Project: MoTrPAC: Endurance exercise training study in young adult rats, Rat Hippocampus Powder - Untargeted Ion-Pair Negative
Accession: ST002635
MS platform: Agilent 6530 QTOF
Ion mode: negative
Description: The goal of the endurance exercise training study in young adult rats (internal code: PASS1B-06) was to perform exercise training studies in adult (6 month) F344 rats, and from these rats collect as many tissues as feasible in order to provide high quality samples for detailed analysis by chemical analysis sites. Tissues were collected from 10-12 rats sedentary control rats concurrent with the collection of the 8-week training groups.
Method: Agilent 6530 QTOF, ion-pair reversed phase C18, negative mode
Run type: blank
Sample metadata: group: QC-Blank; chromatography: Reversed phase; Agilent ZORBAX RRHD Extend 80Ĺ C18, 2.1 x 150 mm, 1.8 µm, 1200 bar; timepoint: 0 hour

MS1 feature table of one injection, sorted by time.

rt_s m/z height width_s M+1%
249 505.869 8.8e2 6 -
249 652.915 8.7e2 8 -
249 482.980 8.3e2 23 -
249 497.982 8.1e2 19 -
249 610.907 8.0e2 28 -
249 603.911 7.5e2 10 -
250 792.925 9.3e2 5 -
250 612.918 8.9e2 19 -
250 734.925 7.8e2 13 -
250 814.939 6.8e2 7 -
251 625.877 1.2e3 9 -
251 547.923 9.3e2 16 -
251 763.817 7.2e2 8 -
252 504.933 1.4e3 4 -
252 707.886 1.1e3 16 -
252 811.905 9.7e2 19 -
252 823.844 8.5e2 24 -
252 251.974 8.3e2 15 -
252 711.863 7.9e2 11 -
252 760.822 7.4e2 19 -
252 572.937 7.3e2 15 -
253 613.921 1.4e3 42 -
253 689.906 1.3e3 36 -
253 565.884 8.0e2 6 -
254 747.869 1.1e3 11 -
254 605.798 9.5e2 7 -
254 750.926 9.4e2 10 -
255 410.935 1.2e3 7 -
255 626.876 1.1e3 16 -
255 693.926 1.1e3 40 -
255 710.878 1.1e3 13 -
255 156.945 1.0e3 30 -
255 517.966 8.2e2 44 -
255 777.917 7.6e2 7 -
255 663.866 7.1e2 11 -
256 638.971 1.2e3 58 -
256 534.923 1.2e3 37 -
256 675.951 9.2e2 13 -
256 734.934 8.9e2 9 -
256 676.939 8.8e2 14 -
256 571.908 8.3e2 24 -
256 667.861 7.4e2 5 -
256 631.879 7.4e2 14 -
256 601.818 7.3e2 24 -
256 960.780 6.9e2 8 -
257 530.922 1.1e3 41 -
257 667.928 9.9e2 13 -
257 527.920 9.6e2 4 -
257 510.935 8.5e2 12 -
257 316.978 7.6e2 10 -
257 434.946 7.4e2 9 -
257 692.907 7.1e2 10 -
258 647.895 1.3e3 54 -
258 749.856 9.4e2 17 -
259 494.935 1.1e3 7 -
259 656.957 1.0e3 11 -
259 562.884 8.9e2 22 -
259 752.900 8.1e2 8 -
259 763.897 8.0e2 12 -
259 654.849 7.7e2 7 -
260 611.925 1.8e3 74 -
260 771.907 1.2e3 17 -
260 655.970 8.2e2 17 -
260 825.849 7.4e2 14 -
260 736.919 6.9e2 13 -
261 707.876 9.3e2 19 -
261 787.879 8.2e2 15 -
261 735.923 7.6e2 11 -
261 821.853 7.6e2 9 -
261 709.916 7.0e2 9 -
262 593.951 1.3e3 52 -
262 505.869 8.2e2 18 -
263 574.942 1.7e3 8 -
264 455.994 1.4e3 113 -
264 562.987 8.8e2 21 -
264 869.874 7.2e2 9 -
265 732.919 9.7e2 13 57
265 704.914 9.2e2 16 -
265 656.841 8.3e2 4 -
266 652.922 1.3e3 19 -
266 504.936 1.1e3 17 -
266 603.912 9.9e2 10 -
267 291.989 1.9e3 27 -
267 734.922 1.2e3 30 -
267 491.965 1.2e3 29 -
267 633.950 1.1e3 6 -
267 660.854 1.1e3 20 -
267 693.915 1.0e3 9 -
267 669.927 8.4e2 11 -
267 549.950 7.6e2 11 -
267 650.923 7.5e2 6 -
268 531.979 1.5e3 43 -
268 583.849 1.1e3 14 -
268 59.014 1.0e3 14 -
268 824.868 8.3e2 13 -
268 708.934 7.5e2 10 -
268 982.018 6.6e2 17 -
269 422.998 1.0e3 16 -
269 762.895 9.2e2 31 -
269 690.917 8.2e2 10 -
269 640.965 8.2e2 19 -
269 781.868 8.0e2 5 -
269 847.845 7.4e2 7 -
270 745.874 1.3e3 8 -
270 492.938 1.2e3 4 -
270 249.979 1.1e3 19 -
270 612.917 1.1e3 6 -
270 729.907 1.1e3 17 -
270 787.896 1.1e3 8 -
270 558.965 1.1e3 14 -
270 632.957 1.0e3 57 -
270 732.933 1.0e3 24 -
270 702.914 9.9e2 11 -
270 786.900 9.5e2 9 -
270 747.861 9.3e2 16 -
270 412.934 8.8e2 34 -
270 656.950 8.4e2 9 -
270 694.912 8.1e2 10 -
270 600.954 7.2e2 7 -
270 830.885 7.0e2 9 -
270 731.892 6.6e2 14 -
271 365.919 2.0e3 36 -
271 141.017 1.9e3 32 -
271 605.910 1.8e3 52 -
271 531.921 1.8e3 22 -
271 744.925 1.5e3 40 63
271 236.970 1.4e3 19 -
271 586.934 1.3e3 19 -
271 662.921 1.3e3 25 -
271 484.904 1.2e3 24 -
271 650.931 1.2e3 32 -
271 552.884 1.2e3 24 -
271 708.883 1.1e3 14 -
271 638.878 1.0e3 6 -
271 667.845 9.4e2 6 -
271 616.935 9.3e2 11 -
271 603.813 9.1e2 15 -
271 628.871 8.9e2 11 -
271 390.965 8.5e2 11 -
271 741.846 8.3e2 11 -
271 673.940 8.3e2 6 -
271 863.871 7.3e2 7 -
271 736.842 7.3e2 9 -
271 631.878 6.8e2 11 -
272 447.921 1.9e3 56 -
272 574.948 1.6e3 68 47
272 625.877 1.4e3 19 43
272 1079.940 1.2e3 92 -
272 450.921 1.0e3 8 -
272 711.925 9.9e2 28 -
272 629.925 9.2e2 24 -
272 353.963 8.8e2 21 -
272 527.926 8.4e2 17 -
272 472.966 8.2e2 16 -
272 772.914 7.9e2 13 -
272 621.000 7.3e2 9 -
272 527.818 6.8e2 16 -
273 456.995 1.8e3 17 -
273 523.907 1.2e3 33 -
273 199.851 1.2e3 60 -
273 668.935 1.1e3 31 -
273 553.942 1.1e3 20 -
273 566.912 1.0e3 7 -
273 497.984 9.7e2 11 -
273 560.889 9.7e2 11 -
273 887.881 9.2e2 27 -
273 504.998 9.0e2 12 -
273 902.831 9.0e2 11 -
273 635.943 8.7e2 8 -
273 633.950 7.8e2 6 -
273 569.918 7.7e2 12 -
273 836.812 7.7e2 5 -
273 599.832 7.2e2 9 -
274 669.938 1.1e3 63 -
274 656.963 7.6e2 9 -
274 752.901 7.5e2 15 -
274 763.904 7.5e2 13 -
274 648.914 7.3e2 21 -
274 580.919 7.0e2 15 -
274 730.917 6.7e2 8 -
274 720.887 6.6e2 6 -
275 347.946 1.6e3 51 -
275 750.937 9.2e2 9 -
275 667.858 8.8e2 5 -
275 621.879 7.5e2 7 -
275 510.935 6.8e2 14 -
276 623.884 1.3e3 45 -
277 714.958 8.5e2 12 -
277 589.863 8.5e2 7 -
277 826.838 7.8e2 8 -
277 663.923 6.7e2 9 -
278 705.889 1.2e3 43 -
278 769.913 1.1e3 53 -
278 658.942 9.4e2 23 -
278 824.854 9.1e2 7 -
278 601.815 8.5e2 12 -
278 787.886 8.2e2 8 -
279 435.966 1.9e3 101 -
279 704.908 9.6e2 27 -
279 733.934 8.5e2 6 -
279 666.862 7.4e2 8 -
279 767.824 6.9e2 7 -
280 692.913 1.2e3 10 -
280 117.928 1.0e3 12 -
280 685.816 9.0e2 17 -
281 652.923 8.9e2 11 -
281 678.822 8.7e2 7 -
281 811.901 8.6e2 19 -
282 694.920 9.6e2 11 -
282 804.836 7.0e2 11 -
283 613.914 1.2e3 7 -
283 505.938 8.7e2 19 -
283 616.917 8.6e2 19 -
283 723.888 8.1e2 7 -
284 1038.933 1.5e3 12 -
284 484.907 1.2e3 10 -
284 537.995 8.5e2 9 -
284 688.916 8.5e2 16 -
284 562.986 8.4e2 10 -
284 633.953 8.3e2 12 -
284 805.891 8.1e2 14 -
284 807.898 8.0e2 9 -
285 603.805 9.8e2 5 -
285 888.889 7.8e2 6 -
285 554.962 7.3e2 5 -
285 673.947 7.3e2 6 -
286 236.971 1.1e3 8 -
286 775.925 8.9e2 11 -
286 695.925 7.6e2 6 -
286 608.908 6.9e2 5 -
287 631.955 1.1e3 70 -
287 156.945 9.9e2 18 -
287 527.923 9.4e2 15 -
287 751.930 9.1e2 8 -
287 781.870 8.3e2 10 -
287 668.942 8.2e2 10 -
287 674.947 8.1e2 11 -
287 745.926 7.6e2 7 -
287 880.875 7.5e2 10 -
287 580.919 7.3e2 9 -
288 59.014 9.9e2 11 -
288 132.923 9.5e2 6 -
288 774.910 8.5e2 10 -
289 578.863 9.7e2 11 -
290 480.882 8.4e2 25 -
290 560.892 8.1e2 18 -
290 844.895 7.3e2 25 -
290 631.877 6.7e2 8 -
291 851.912 7.7e2 6 -
291 654.925 7.6e2 7 -
291 628.877 6.8e2 16 -
292 492.943 1.1e3 35 -
292 580.983 1.0e3 6 -
292 707.879 9.5e2 26 -
292 750.929 7.8e2 16 -
293 729.900 1.2e3 26 -
294 705.881 8.7e2 6 -
294 710.922 7.9e2 10 -
295 159.940 2.1e3 29 -
295 531.978 1.1e3 42 -
295 410.936 1.0e3 22 -
296 722.884 1.2e3 10 -
296 736.840 9.3e2 18 -
296 771.890 9.0e2 17 -
296 793.919 6.6e2 9 -
297 586.938 1.4e3 37 -
297 484.906 1.3e3 24 -
297 576.938 1.3e3 36 -
297 668.935 1.2e3 30 -
297 742.863 1.1e3 31 -
297 476.962 9.9e2 10 -
297 674.943 8.2e2 18 -
297 663.860 7.7e2 5 -
297 680.959 7.3e2 20 -
297 724.886 7.1e2 13 -
297 658.941 7.1e2 21 -
298 583.852 1.0e3 16 -
299 765.823 1.1e3 7 -
299 623.888 1.1e3 6 -
299 784.842 1.0e3 11 -
299 662.921 1.0e3 20 -
299 585.849 8.5e2 15 -
300 598.958 1.1e3 38 -
300 463.012 1.1e3 11 -
300 592.941 1.0e3 15 -
300 778.826 9.8e2 28 -
300 736.922 8.7e2 10 -
300 636.883 8.0e2 11 -
300 702.851 7.9e2 10 -
300 697.852 7.4e2 8 -
301 704.908 1.4e3 22 -
301 491.964 1.4e3 62 -
301 347.946 1.4e3 40 -
301 412.933 1.4e3 11 -
301 692.915 1.0e3 11 -
301 613.916 8.7e2 18 -
301 786.909 8.0e2 8 -
301 612.918 7.5e2 7 -
301 897.746 6.8e2 6 -
301 642.891 6.7e2 8 -
302 587.937 1.4e3 77 -
302 367.915 1.0e3 10 -
302 675.952 9.8e2 44 -
302 456.996 8.6e2 16 -
302 732.933 8.5e2 8 -
302 567.890 7.9e2 12 -
302 394.962 7.2e2 17 -
302 696.845 7.0e2 13 -
303 531.921 1.6e3 22 -
303 631.954 1.2e3 31 57
303 398.981 1.1e3 45 -
303 787.898 1.0e3 4 -
303 747.863 9.8e2 14 -
303 537.997 9.0e2 7 -
303 628.919 7.8e2 7 -
303 538.998 7.7e2 6 -
303 745.862 7.6e2 6 -
303 860.835 7.6e2 17 -
303 472.966 6.6e2 6 -
304 607.907 1.4e3 24 -
304 629.921 8.3e2 8 -
305 201.957 1.7e3 13 -
305 705.883 1.4e3 25 -
305 984.836 9.0e2 9 -
305 801.807 6.8e2 17 -
305 886.880 6.7e2 13 -
306 523.905 1.1e3 15 -
306 655.969 9.9e2 25 -
306 580.986 9.7e2 28 -
306 749.853 9.2e2 9 -
306 785.851 8.7e2 7 -
306 236.972 8.5e2 11 -
306 249.978 8.0e2 8 -
306 665.869 7.5e2 10 -
306 849.840 6.9e2 8 -
306 806.874 6.8e2 8 -
306 653.921 6.6e2 8 -
307 462.924 1.1e3 22 -
307 627.855 8.0e2 9 -
307 785.782 7.8e2 8 -
307 839.800 7.7e2 8 -
307 565.890 6.9e2 8 -
308 678.815 1.2e3 9 -
308 664.897 9.2e2 7 -
308 692.907 8.3e2 14 -
308 532.928 8.3e2 9 -
308 762.821 8.2e2 11 -
309 608.910 8.1e2 6 -
310 690.907 9.8e2 9 -
310 691.943 7.1e2 11 -
310 680.815 6.8e2 8 -
310 766.893 6.7e2 11 -
311 476.962 1.2e3 12 -
311 456.996 9.7e2 17 -
311 681.819 8.1e2 12 -
311 1052.945 6.9e2 15 -
311 569.917 6.8e2 21 -
311 685.912 6.8e2 8 -
312 720.883 9.1e2 16 -
312 267.934 8.2e2 10 -
312 787.803 8.1e2 5 -
312 615.949 6.9e2 7 -
312 653.909 1.1e3 11 -
312 662.919 9.8e2 12 -
312 623.877 9.1e2 19 -
312 566.912 8.6e2 5 -
312 530.924 8.4e2 7 -
312 416.979 8.3e2 6 -
312 667.851 8.0e2 9 -
312 982.018 7.5e2 8 -
313 824.862 8.2e2 15 -
314 731.896 9.4e2 14 -
314 489.908 9.0e2 15 -
314 706.882 8.6e2 8 -
314 510.936 6.8e2 24 -
315 497.982 1.1e3 60 -
315 769.894 9.2e2 9 -
315 787.890 7.9e2 11 -
316 729.892 1.2e3 23 -
316 156.944 1.2e3 16 -
316 667.926 9.9e2 53 -
316 607.906 9.4e2 13 -
316 525.904 9.3e2 18 -
316 628.921 8.9e2 11 -
316 680.891 7.8e2 14 -
317 647.890 9.4e2 22 -
317 232.975 9.0e2 12 -
317 658.940 8.2e2 4 -
317 813.878 7.7e2 11 -
317 589.861 7.4e2 7 -
317 727.804 7.3e2 12 -
317 549.951 7.0e2 10 -
317 749.925 6.9e2 8 -
318 762.892 9.6e2 17 -
318 663.861 8.8e2 9 -
318 565.881 8.6e2 6 -
318 667.861 7.3e2 4 -
319 656.951 1.2e3 8 -
319 665.861 1.1e3 15 -
319 591.936 1.0e3 9 -
